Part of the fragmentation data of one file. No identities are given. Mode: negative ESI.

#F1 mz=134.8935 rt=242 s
(134.8928,100) | (92.0239,90) | (107.0356,9) | (107.0485,6) | (99.9247,3) | (65.0133,2) | (96.9681,2) | (93.0270,2) | (106.0415,1) | (133.0137,1) | (108.0206,1) | (93.0337,1)

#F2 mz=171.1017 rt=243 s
(171.1028,100) | (89.0231,15) | (127.1112,7) | (127.0758,4) | (125.0955,3) | (153.0901,2) | (78.9578,2) | (96.9682,2) | (99.9248,1) | (59.0127,1) | (109.0648,1) | (115.9198,1) | (99.0800,1) | (111.0806,1) | (127.9553,1) | (134.8641,1) | (83.0494,1) | (57.0336,1) | (97.0645,1)

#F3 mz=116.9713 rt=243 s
(99.9248,100) | (100.9252,5)

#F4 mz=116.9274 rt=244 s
(116.9271,100) | (99.9249,14) | (100.9254,1)

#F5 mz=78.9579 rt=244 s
(78.9577,100)

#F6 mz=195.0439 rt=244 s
(96.9682,100) | (113.0196,63) | (114.0260,43) | (89.0203,39) | (78.9577,32) | (195.0435,29) | (112.0138,29) | (88.0474,24) | (88.0137,23) | (160.8414,20) | (89.0538,10) | (87.0406,9) | (90.0262,7) | (130.9919,6) | (60.0521,5) | (132.0377,5) | (176.9351,5) | (59.0127,4) | (75.0076,4) | (61.0588,3) | (158.9250,3) | (131.0305,3) | (176.8956,2) | (87.0076,2) | (133.0432,2) | (111.0075,2) | (151.0742,2) | (59.0459,2) | (177.0386,2) | (151.0388,1) | (135.0796,1) | (115.0297,1) | (112.9847,1) | (152.9437,1) | (135.0290,1) | (151.1106,1)

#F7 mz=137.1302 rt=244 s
(93.0337,100) | (137.1299,100) | (108.0204,17) | (78.9577,6) | (94.0369,5) | (94.0291,4) | (109.0279,3) | (99.9248,2) | (95.0494,1) | (110.0234,1)

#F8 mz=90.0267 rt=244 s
(90.0269,100) | (71.0125,29) | (87.0075,21) | (59.0128,12)

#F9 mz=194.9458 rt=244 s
(96.9681,100) | (113.0196,63) | (114.0259,44) | (89.0203,41) | (78.9577,31) | (112.0138,29) | (88.0473,25) | (88.0137,21) | (160.8414,18) | (89.0538,9) | (87.0405,9) | (90.0262,7) | (130.9917,6) | (132.0376,6) | (176.9351,6) | (75.0074,4) | (60.0526,4) | (59.0127,4) | (61.0588,3) | (158.9250,3) | (111.0073,2) | (176.8940,2) | (87.0075,2) | (131.0309,2) | (133.0435,2) | (151.0388,2) | (123.0803,2) | (151.0747,2) | (115.0297,1) | (59.0463,1) | (135.0813,1) | (152.9437,1) | (177.0386,1) | (57.0336,1) | (176.0264,1) | (135.0307,1)

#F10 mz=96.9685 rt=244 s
(78.9577,100) | (96.9681,20)

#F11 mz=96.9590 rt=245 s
(78.9577,100) | (96.9589,23)

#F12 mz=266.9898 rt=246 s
(174.9955,100) | (73.9819,15) | (134.0457,14) | (96.9589,7) | (135.9843,6) | (190.9902,6) | (175.9990,5) | (78.9849,5) | (83.9901,5) | (248.9797,4) | (59.0129,3) | (138.0014,3) | (78.9579,2) | (138.9851,2) | (80.9640,2) | (150.0003,2) | (162.9957,2) | (135.0297,2) | (96.9681,1) | (127.9803,1) | (223.9727,1) | (149.0598,1) | (135.0493,1) | (87.0074,1) | (57.9744,1) | (209.0777,1)

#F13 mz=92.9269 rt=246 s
(92.9269,100) | (65.0134,5) | (74.9901,4) | (59.0127,4) | (66.0337,1) | (71.9546,1)

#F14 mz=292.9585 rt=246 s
(150.0000,100) | (235.0008,43) | (90.0341,13) | (201.0104,4) | (151.0033,4) | (236.0022,3) | (78.9576,3) | (96.9589,2) | (59.0126,2) | (80.9639,2) | (122.0056,2) | (207.9877,1) | (96.9680,1) | (174.9954,1)

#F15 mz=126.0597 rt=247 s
(126.0593,100) | (57.0336,3) | (83.0494,3) | (97.0645,2) | (85.0284,2) | (82.0693,2) | (123.0804,2) | (81.0337,2) | (69.0338,2) | (81.9521,1) | (55.0180,1) | (82.0287,1) | (55.0290,1) | (59.0127,1)

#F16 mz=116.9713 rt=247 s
(99.9247,100) | (100.9252,5)

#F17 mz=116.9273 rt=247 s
(116.9269,100) | (99.9247,15) | (100.9250,1)

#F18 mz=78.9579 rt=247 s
(78.9577,100)

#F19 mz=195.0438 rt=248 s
(96.9681,100) | (113.0195,61) | (114.0259,43) | (89.0203,38) | (112.0137,28) | (78.9577,28) | (88.0473,24) | (106.0650,21) | (88.0136,20) | (195.0432,19) | (160.8413,12) | (89.0537,10) | (87.0405,9) | (90.0263,7) | (130.9919,6) | (150.0548,6) | (132.0375,5) | (60.0521,5) | (176.9353,5) | (75.0076,4) | (158.9250,3) | (59.0127,3) | (61.0587,3) | (133.0432,3) | (107.0696,2) | (151.0747,2) | (176.8933,2) | (87.0073,2) | (131.0298,2) | (112.9851,2) | (111.0075,2) | (59.0459,2) | (115.0297,2) | (66.0337,1) | (123.0803,1) | (135.0290,1)

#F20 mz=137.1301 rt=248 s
(137.1300,100) | (93.0337,87) | (108.0206,19) | (78.9578,6) | (94.0369,5) | (94.0291,3) | (99.9248,3) | (109.0280,3) | (110.0234,1) | (95.0494,1) | (91.0414,1) | (91.1245,1)

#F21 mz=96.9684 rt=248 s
(78.9577,100) | (96.9681,20)

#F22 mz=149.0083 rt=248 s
(149.0090,100) | (90.0334,18) | (74.9893,8) | (122.0057,3) | (93.0000,2) | (56.9794,2) | (134.0224,1)

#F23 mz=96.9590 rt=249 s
(78.9577,100) | (96.9589,23)

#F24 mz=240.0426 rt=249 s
(198.0665,100) | (125.0144,17) | (181.0061,13) | (59.0127,12) | (223.0260,12) | (179.0560,6) | (198.0305,5) | (224.0269,4) | (58.0289,3) | (78.9577,3) | (240.0431,2) | (137.0149,2) | (91.0209,2) | (161.0455,2) | (87.0075,2) | (225.0237,2) | (96.9589,1) | (170.0719,1)

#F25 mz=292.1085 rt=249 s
(126.0593,100) | (150.0001,56) | (235.0010,24) | (90.0333,8) | (127.0635,5) | (78.9576,3) | (201.0107,3) | (59.0127,2) | (96.9590,2) | (80.9639,2) | (125.0532,2) | (207.9870,1) | (173.0932,1)

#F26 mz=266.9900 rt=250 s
(174.9955,100) | (78.9849,34) | (209.0777,33) | (134.0458,16) | (73.9819,14) | (96.9589,12) | (116.9272,11) | (126.0594,8) | (63.9612,6) | (190.9903,6) | (83.9901,6) | (175.9993,6) | (135.9861,5) | (78.9579,4) | (59.0128,4) | (248.9799,4) | (117.9270,3) | (80.9644,3) | (96.9675,3) | (137.9997,3) | (150.0006,2) | (181.0833,2) | (138.9849,2) | (135.0312,2) | (149.0600,2) | (187.1336,1) | (92.9269,1) | (162.9957,1) | (210.0842,1) | (85.0284,1) | (118.0494,1) | (141.0910,1) | (57.9744,1) | (127.9802,1) | (135.0493,1)

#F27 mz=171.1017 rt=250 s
(171.1028,100) | (127.1112,8) | (89.0231,6) | (125.0955,4) | (127.0758,3) | (153.0900,3) | (96.9682,2) | (97.0645,2) | (78.9577,2) | (59.0128,1) | (111.0803,1) | (109.0648,1) | (99.0799,1) | (115.9196,1) | (99.9247,1) | (126.0987,1) | (139.0390,1) | (71.0126,1) | (71.0493,1) | (57.0336,1) | (83.0486,1) | (144.0436,1)

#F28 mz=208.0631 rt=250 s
(126.0594,100) | (141.0911,7) | (181.0846,6) | (59.0126,5) | (127.0635,4) | (125.0532,2) | (183.1002,2) | (150.0001,2) | (96.9682,1)

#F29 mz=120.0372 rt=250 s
(59.0127,100) | (61.9872,36) | (93.0337,21) | (77.0382,20) | (60.0157,10) | (82.0574,7) | (79.9560,7)

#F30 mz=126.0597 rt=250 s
(126.0593,100) | (82.0701,8)

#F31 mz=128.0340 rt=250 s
(128.0346,100) | (83.0730,7)

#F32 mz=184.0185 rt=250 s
(126.0591,100) | (57.0334,31) | (139.1113,17) | (141.0909,10) | (127.0632,6) | (96.9680,5) | (123.0801,5) | (78.9577,5) | (184.0190,5) | (97.0645,4) | (140.1155,3) | (73.0283,3) | (140.0705,3) | (59.0126,2) | (69.0337,2) | (112.9845,2) | (165.0908,2) | (68.9949,2) | (113.0592,2) | (58.0370,2) | (140.8943,2) | (113.9879,1) | (125.0534,1) | (85.0646,1) | (87.0074,1)

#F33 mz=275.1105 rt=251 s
(126.0592,100) | (127.0634,4) | (125.0533,2)

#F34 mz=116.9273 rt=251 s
(116.9270,100) | (99.9248,15) | (100.9253,1)

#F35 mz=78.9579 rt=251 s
(78.9577,100)

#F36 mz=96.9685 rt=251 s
(78.9577,100) | (96.9681,19)

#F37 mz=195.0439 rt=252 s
(96.9682,100) | (113.0196,81) | (114.0260,56) | (89.0204,48) | (112.0138,34) | (78.9578,29) | (88.0475,29) | (88.0137,27) | (195.0436,23) | (160.8415,21) | (106.0651,14) | (89.0538,12) | (87.0406,11) | (90.0264,10) | (126.0594,9) | (130.9918,8) | (60.0522,6) | (132.0378,6) | (176.9353,5) | (61.0588,5) | (75.0076,5) | (150.0545,4) | (59.0128,3) | (131.0303,3) | (158.9256,3) | (133.0435,3) | (151.1127,3) | (176.8956,3) | (66.0337,2) | (111.0073,2) | (87.0078,2) | (59.0458,2) | (57.0336,2) | (151.0388,2) | (115.0297,2) | (112.9847,2)

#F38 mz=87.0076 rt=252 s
(87.0074,100) | (59.0127,4)

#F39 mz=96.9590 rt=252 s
(78.9577,100) | (96.9589,21)

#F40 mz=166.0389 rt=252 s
(149.0091,100) | (150.0076,28) | (151.0043,13) | (74.9895,11) | (166.0384,6) | (91.0211,6) | (93.0001,2) | (75.9892,1)

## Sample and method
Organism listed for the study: Rattus norvegicus
Acquired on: Thermo Q Exactive HF-X Orbitrap
Method: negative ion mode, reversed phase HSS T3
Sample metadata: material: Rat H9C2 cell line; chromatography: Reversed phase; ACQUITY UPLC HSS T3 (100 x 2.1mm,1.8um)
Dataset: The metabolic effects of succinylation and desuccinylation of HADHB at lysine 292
